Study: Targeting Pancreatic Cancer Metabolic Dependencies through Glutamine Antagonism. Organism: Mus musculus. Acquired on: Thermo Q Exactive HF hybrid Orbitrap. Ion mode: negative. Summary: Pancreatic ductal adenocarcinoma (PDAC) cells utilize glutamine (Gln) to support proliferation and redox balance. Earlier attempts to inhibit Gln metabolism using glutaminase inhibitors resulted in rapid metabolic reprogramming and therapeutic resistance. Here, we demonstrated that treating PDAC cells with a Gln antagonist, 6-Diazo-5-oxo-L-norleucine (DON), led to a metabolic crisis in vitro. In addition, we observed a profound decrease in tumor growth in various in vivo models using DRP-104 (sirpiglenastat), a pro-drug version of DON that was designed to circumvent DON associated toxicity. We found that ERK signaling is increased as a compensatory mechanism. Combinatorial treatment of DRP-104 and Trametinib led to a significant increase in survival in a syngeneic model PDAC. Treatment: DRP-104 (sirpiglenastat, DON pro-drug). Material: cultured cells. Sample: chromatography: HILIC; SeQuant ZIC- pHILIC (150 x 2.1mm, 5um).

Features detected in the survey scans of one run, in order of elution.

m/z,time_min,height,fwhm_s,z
150.885,10.56,2.8e4,13,-
287.910,10.59,1.6e5,21,-
329.922,10.59,1.6e5,11,-
259.920,10.59,1.4e5,13,-
87.007,10.59,1.2e5,35,-
208.879,10.59,9.9e4,11,-
138.874,10.59,8.7e4,10,-
335.901,10.59,7.6e4,13,-
92.910,10.59,7.0e4,17,-
134.835,10.59,6.0e4,28,-
396.864,10.59,5.8e4,13,1
132.839,10.59,5.7e4,15,-
315.904,10.59,5.7e4,13,-
130.888,10.59,5.7e4,12,-
289.908,10.59,5.1e4,20,-
94.907,10.59,4.8e4,10,-
333.914,10.59,4.5e4,9,-
210.875,10.59,4.1e4,11,-
308.000,10.59,4.0e4,11,-
380.904,10.59,3.7e4,10,-
316.901,10.59,2.9e4,13,-
343.050,10.59,2.9e4,12,-
286.824,10.59,2.8e4,17,-
96.952,10.62,8.1e4,14,-
136.876,10.62,7.1e4,13,-
208.880,10.62,6.5e4,15,-
128.891,10.62,5.7e4,11,-
134.836,10.62,4.9e4,20,-
132.840,10.62,4.7e4,24,-
132.895,10.62,3.4e4,10,-
440.871,10.62,3.2e4,8,-
232.861,10.62,3.1e4,14,-
308.002,10.62,2.7e4,11,-
260.917,10.64,7.6e4,13,-
275.934,10.64,7.0e4,13,-
121.848,10.64,6.4e4,13,-
77.994,10.64,3.7e4,13,-
306.012,10.64,2.9e4,15,-
252.941,10.66,1.1e5,14,-
234.930,10.66,7.9e4,15,1
254.938,10.66,4.6e4,14,-
136.876,10.66,3.8e4,8,-
348.887,10.66,3.5e4,12,-
96.985,10.68,1.1e5,8,-
234.921,10.68,1.0e5,21,-
346.890,10.68,6.8e4,14,-
92.943,10.68,6.0e4,13,-
94.940,10.68,4.5e4,13,-
136.891,10.68,3.1e4,13,-
200.951,10.68,2.9e4,12,-
142.972,10.68,2.7e4,12,-
108.900,10.68,2.7e4,20,-
292.890,10.71,1.8e5,16,-
197.957,10.71,1.3e5,16,-
370.867,10.71,6.1e4,16,1
366.885,10.71,5.6e4,17,1
290.905,10.71,2.9e4,21,-
364.888,10.73,1.6e5,16,-
310.901,10.73,1.3e5,16,-
199.953,10.73,5.6e4,17,-
346.877,10.73,5.1e4,14,-
293.890,10.73,3.8e4,14,-
348.875,10.73,2.8e4,5,-
311.900,10.73,2.7e4,10,-
154.946,10.75,1.6e5,18,-
118.049,10.75,6.0e4,5,-
77.971,10.75,3.8e4,10,-
438.983,10.75,2.9e4,8,-
121.853,10.75,2.7e4,24,-
361.006,10.77,1.7e5,10,1
318.009,10.77,1.0e5,13,-
246.977,10.77,7.8e4,7,-
72.942,10.77,6.7e4,15,-
77.994,10.77,6.6e4,9,-
131.034,10.77,6.0e4,17,-
270.898,10.77,4.8e4,14,-
360.009,10.77,4.1e4,11,-
268.959,10.77,3.5e4,12,-
246.125,10.77,3.3e4,11,-
245.077,10.77,3.1e4,17,-
173.957,10.77,2.9e4,21,-
249.057,10.77,2.8e4,17,-
96.951,10.80,1.3e5,22,-
112.984,10.80,1.2e5,21,-
268.900,10.80,1.2e5,20,-
121.827,10.80,1.2e5,9,-
77.995,10.80,9.8e4,18,-
165.978,10.80,9.7e4,29,-
77.972,10.80,9.5e4,6,-
70.945,10.80,8.5e4,14,-
121.871,10.80,8.1e4,9,-
77.983,10.80,6.1e4,6,-
282.032,10.80,6.0e4,16,-
210.945,10.80,5.6e4,9,-
145.050,10.80,4.7e4,8,-
98.948,10.80,4.7e4,16,-
181.071,10.80,4.1e4,13,-
121.860,10.80,3.5e4,15,-
248.973,10.80,2.9e4,18,-
248.070,10.80,2.7e4,20,-
338.019,10.80,2.6e4,10,-
211.083,10.83,6.6e4,12,-
78.006,10.83,5.6e4,12,-
187.096,10.83,5.1e4,12,-
214.288,10.83,5.0e4,14,-
121.893,10.83,4.7e4,7,-
215.780,10.83,4.7e4,14,-
221.046,10.83,3.5e4,10,-
171.065,10.83,3.4e4,14,-
293.977,10.83,3.4e4,8,-
276.056,10.83,3.3e4,26,-
205.051,10.83,3.1e4,10,-
77.989,10.83,3.0e4,20,-
77.961,10.83,2.9e4,13,-
241.028,10.83,2.9e4,6,-
274.176,10.83,2.8e4,12,-
468.102,10.83,2.6e4,9,-
282.064,10.85,1.5e5,14,-
121.848,10.85,1.4e5,8,-
243.026,10.85,1.2e5,14,-
299.024,10.85,1.1e5,11,-
117.018,10.85,1.0e5,17,-
549.172,10.85,9.5e4,12,-
487.398,10.85,7.8e4,19,-
77.983,10.85,7.2e4,11,-
218.077,10.85,5.9e4,19,-
157.049,10.85,5.7e4,9,-
152.994,10.85,5.5e4,15,-
77.996,10.85,5.5e4,8,-
77.961,10.85,5.2e4,11,-
119.034,10.85,5.0e4,12,-
121.804,10.85,4.8e4,11,-
350.030,10.85,4.3e4,14,-
98.983,10.85,4.3e4,19,-
168.041,10.85,4.3e4,8,-
77.972,10.85,4.2e4,11,-
607.131,10.85,3.8e4,11,-
260.979,10.85,3.6e4,11,-
130.049,10.85,3.0e4,13,-
294.159,10.85,2.9e4,9,-
78.000,10.85,2.8e4,17,-
121.858,10.85,2.8e4,19,-
551.169,10.85,2.7e4,9,-
780.565,10.85,2.6e4,15,-
77.976,10.85,2.6e4,12,-
102.018,10.88,1.7e5,18,-
121.827,10.88,1.2e5,9,-
177.040,10.88,7.9e4,11,-
77.995,10.88,7.7e4,9,-
75.008,10.88,7.7e4,20,-
138.859,10.88,6.1e4,20,-
159.065,10.88,5.7e4,13,-
78.006,10.88,4.5e4,13,-
185.080,10.88,4.3e4,29,-
173.081,10.88,4.0e4,16,-
258.981,10.88,3.8e4,11,-
352.027,10.88,3.7e4,18,-
116.034,10.88,3.5e4,23,-
98.023,10.88,3.5e4,42,-
115.039,10.88,3.3e4,11,-
77.998,10.88,3.1e4,17,-
121.865,10.88,3.0e4,15,-
201.112,10.88,2.9e4,15,-
305.248,10.88,2.8e4,32,-
142.024,10.90,1.2e5,21,-
77.995,10.90,1.1e5,6,-
165.039,10.90,1.1e5,15,-
77.972,10.90,1.1e5,6,-
121.872,10.90,1.1e5,9,-
162.838,10.90,1.1e5,12,-
282.251,10.90,1.0e5,35,-
160.841,10.90,1.0e5,39,-
242.013,10.90,9.8e4,9,-
121.849,10.90,8.8e4,8,-
96.952,10.90,7.9e4,9,-
145.049,10.90,7.3e4,23,-
292.164,10.90,7.1e4,15,-
291.984,10.90,5.8e4,11,-
187.060,10.90,5.5e4,11,-
157.122,10.90,5.4e4,20,-
167.836,10.90,5.3e4,13,-
152.871,10.90,5.2e4,9,-
303.232,10.90,5.2e4,23,-
241.071,10.90,5.2e4,12,-
121.894,10.90,4.3e4,6,-
116.034,10.90,4.1e4,24,-
116.071,10.90,3.8e4,34,-
189.075,10.90,3.3e4,8,-
127.983,10.90,3.3e4,26,-
88.003,10.90,3.3e4,18,-
167.010,10.90,3.1e4,6,-
142.050,10.90,3.0e4,22,-
229.071,10.90,2.8e4,17,-
366.107,10.93,1.4e5,12,-
383.098,10.93,1.2e5,11,-
391.091,10.93,1.1e5,12,-
121.873,10.93,1.0e5,12,-
479.115,10.93,9.8e4,40,1
121.828,10.93,8.0e4,11,-
307.059,10.93,4.3e4,9,-
125.000,10.93,4.1e4,12,-
147.028,10.93,3.7e4,14,-
111.007,10.93,3.6e4,29,-
121.806,10.93,3.3e4,23,-
77.961,10.93,3.2e4,13,-
350.074,10.93,3.0e4,22,-
305.102,10.93,3.0e4,13,-
176.055,10.93,2.9e4,13,-
309.279,10.93,2.8e4,34,-
164.071,10.93,2.7e4,38,-
87.044,10.93,2.6e4,25,-
118.072,10.96,1.7e5,18,-
170.965,10.96,1.4e5,13,-
154.095,10.96,1.3e5,21,-
171.045,10.96,1.2e5,6,-
121.850,10.96,1.1e5,17,-
226.047,10.96,9.3e4,14,-
96.986,10.96,5.3e4,14,-
89.041,10.96,4.4e4,15,-
417.178,10.96,4.0e4,16,-
159.066,10.96,2.6e4,9,-
197.807,10.98,1.6e5,8,-
195.810,10.98,1.1e5,8,-
306.099,10.98,1.0e5,12,-
199.804,10.98,8.9e4,6,-
162.075,10.98,8.1e4,12,-
77.996,10.98,7.6e4,16,-
93.044,10.98,6.7e4,15,-
140.071,10.98,6.1e4,8,-
157.050,10.98,5.1e4,25,-
279.232,10.98,4.2e4,53,-
77.027,10.98,3.6e4,14,-
77.962,10.98,3.5e4,9,-
820.567,10.98,3.5e4,96,1
143.106,10.98,2.8e4,26,-
217.070,10.98,2.7e4,18,-
242.051,10.98,2.7e4,35,-
77.973,11.00,9.5e4,15,-
121.829,11.00,8.4e4,16,-
121.852,11.00,7.8e4,12,-
121.874,11.00,7.3e4,10,-
100.055,11.00,6.9e4,15,-
77.996,11.00,5.7e4,16,-
176.009,11.00,5.7e4,11,-
78.008,11.00,3.5e4,12,-
110.071,11.00,3.1e4,15,-
375.152,11.00,2.9e4,9,-
245.094,11.00,2.7e4,6,-
163.111,11.03,1.8e5,12,-
118.073,11.03,1.4e5,12,-
154.027,11.03,1.3e5,23,-
154.096,11.03,9.7e4,12,-
540.051,11.03,9.0e4,16,-
387.163,11.03,6.4e4,11,-
121.830,11.03,6.1e4,6,-
112.984,11.03,4.8e4,12,-
121.854,11.03,4.6e4,8,-
77.986,11.03,4.0e4,13,-
72.008,11.03,4.0e4,18,-
121.877,11.03,3.7e4,23,-
94.963,11.05,1.0e5,15,-
88.024,11.05,7.3e4,15,-
662.099,11.05,5.9e4,16,1
157.122,11.05,5.9e4,63,-
221.031,11.05,5.2e4,16,-
167.056,11.05,4.3e4,16,-
166.014,11.05,3.8e4,17,-
123.876,11.05,3.3e4,10,-
188.020,11.07,4.7e4,9,-
77.984,11.07,4.0e4,12,-
303.124,11.07,3.2e4,21,-
346.054,11.09,1.1e5,14,-
94.996,11.09,9.0e4,9,-
181.027,11.09,7.6e4,13,-
271.101,11.09,5.7e4,8,-
188.019,11.09,4.0e4,12,-
166.091,11.09,3.8e4,27,-
316.123,11.09,2.8e4,9,-
341.148,11.09,2.8e4,11,-
113.023,11.11,1.2e5,10,-
77.968,11.11,3.8e4,25,-
168.049,11.13,2.9e4,23,-
126.904,11.15,1.2e5,21,-
163.035,11.15,9.4e4,11,-
118.027,11.15,6.2e4,11,-
165.978,11.15,6.2e4,19,-
766.105,11.15,4.4e4,12,-
185.054,11.15,4.3e4,19,-
176.043,11.15,2.9e4,18,-
292.015,11.15,2.6e4,12,-
215.089,11.17,1.7e5,18,-
382.548,11.17,9.7e4,18,2
88.025,11.17,5.8e4,10,-
77.973,11.17,3.8e4,8,-
214.976,11.19,1.6e5,18,-
232.924,11.19,8.3e4,17,-
216.972,11.19,5.8e4,18,-
77.994,11.19,4.2e4,6,-
195.999,11.19,3.9e4,10,-
123.926,11.19,3.2e4,27,-
114.935,11.21,9.9e4,18,-
121.871,11.21,4.6e4,8,-
487.390,11.21,3.1e4,15,-
175.060,11.23,4.1e4,36,-
223.797,11.25,7.5e4,99,-
127.982,11.25,4.0e4,11,-
295.006,11.25,2.6e4,20,-
293.009,11.28,7.6e4,19,-
96.976,11.28,6.6e4,22,-
77.994,11.28,4.8e4,8,-
77.984,11.28,3.2e4,12,-
153.016,11.28,2.8e4,12,-
85.028,11.30,1.4e5,17,-
131.045,11.30,1.2e5,12,-
202.082,11.30,5.7e4,18,-
119.034,11.30,5.4e4,11,-
165.056,11.30,5.1e4,11,-
360.010,11.30,3.6e4,21,-
293.018,11.30,3.6e4,11,-
101.023,11.32,1.7e5,16,-
271.036,11.32,1.6e5,11,-
154.946,11.32,1.1e5,20,-
366.108,11.32,1.0e5,12,-
215.087,11.32,7.8e4,10,-
248.983,11.32,5.2e4,8,-
166.015,11.32,4.2e4,44,-
123.876,11.32,3.6e4,45,-
95.012,11.32,3.6e4,15,-
359.118,11.32,3.0e4,11,-
114.901,11.32,2.6e4,25,-
143.034,11.35,5.8e4,17,-
121.872,11.35,5.4e4,11,-
215.066,11.35,2.9e4,11,-
128.060,11.35,2.6e4,16,-
361.006,11.37,1.7e5,16,1
127.896,11.37,1.1e5,53,-
305.977,11.37,8.6e4,5,-
77.973,11.37,7.3e4,15,-
231.043,11.37,6.2e4,14,-
191.019,11.37,5.8e4,17,-
167.057,11.37,3.7e4,15,-
288.075,11.39,1.7e5,8,1
121.053,11.39,1.3e5,16,-
241.011,11.39,6.9e4,11,-
420.117,11.39,4.2e4,10,-
309.108,11.39,3.0e4,25,-
170.020,11.39,2.9e4,25,-
482.143,11.39,2.8e4,14,-
218.066,11.41,1.2e5,10,-
95.975,11.41,8.8e4,9,-
121.851,11.41,7.5e4,7,-
457.166,11.41,5.8e4,7,-
281.977,11.41,4.7e4,7,-
77.997,11.41,4.2e4,7,-
77.968,11.41,3.6e4,8,-
185.081,11.41,3.1e4,15,-
356.148,11.41,2.8e4,16,-
374.092,11.41,2.6e4,11,-
94.963,11.44,1.2e5,14,-
350.039,11.44,5.5e4,13,-
121.828,11.44,5.1e4,8,-
276.062,11.44,3.9e4,8,-
102.019,11.44,3.3e4,23,-
121.847,11.46,9.4e4,11,-
96.976,11.46,7.8e4,13,-
77.994,11.46,7.7e4,7,-
319.026,11.46,5.1e4,16,-
275.088,11.46,3.3e4,11,-
167.043,11.48,1.6e5,15,1
635.140,11.48,8.6e4,11,-
313.112,11.48,6.3e4,12,-
329.123,11.48,4.2e4,63,-
168.049,11.48,4.1e4,16,-
436.111,11.48,3.7e4,13,-
78.005,11.48,3.5e4,9,-
806.588,11.48,3.5e4,16,-
121.803,11.48,3.3e4,13,-
657.122,11.48,3.2e4,12,-
164.071,11.48,2.8e4,39,-
121.891,11.48,2.8e4,11,-
125.034,11.48,2.7e4,21,-
121.857,11.48,2.7e4,13,-
79.956,11.50,8.6e4,9,-
254.077,11.50,7.9e4,13,-
77.994,11.50,7.3e4,11,-
613.158,11.50,6.7e4,11,1
121.869,11.50,5.6e4,8,-
487.387,11.50,5.6e4,9,-
344.031,11.50,5.4e4,12,-
77.970,11.50,5.2e4,7,-
77.993,11.50,5.1e4,9,-
496.109,11.50,4.2e4,8,-
121.866,11.50,4.1e4,9,-
109.039,11.50,3.9e4,16,-
121.004,11.52,1.7e5,11,-
95.979,11.52,1.3e5,57,-
94.962,11.52,1.2e5,10,-
121.847,11.52,9.4e4,5,-
121.825,11.52,9.1e4,9,-
116.933,11.52,6.2e4,33,-
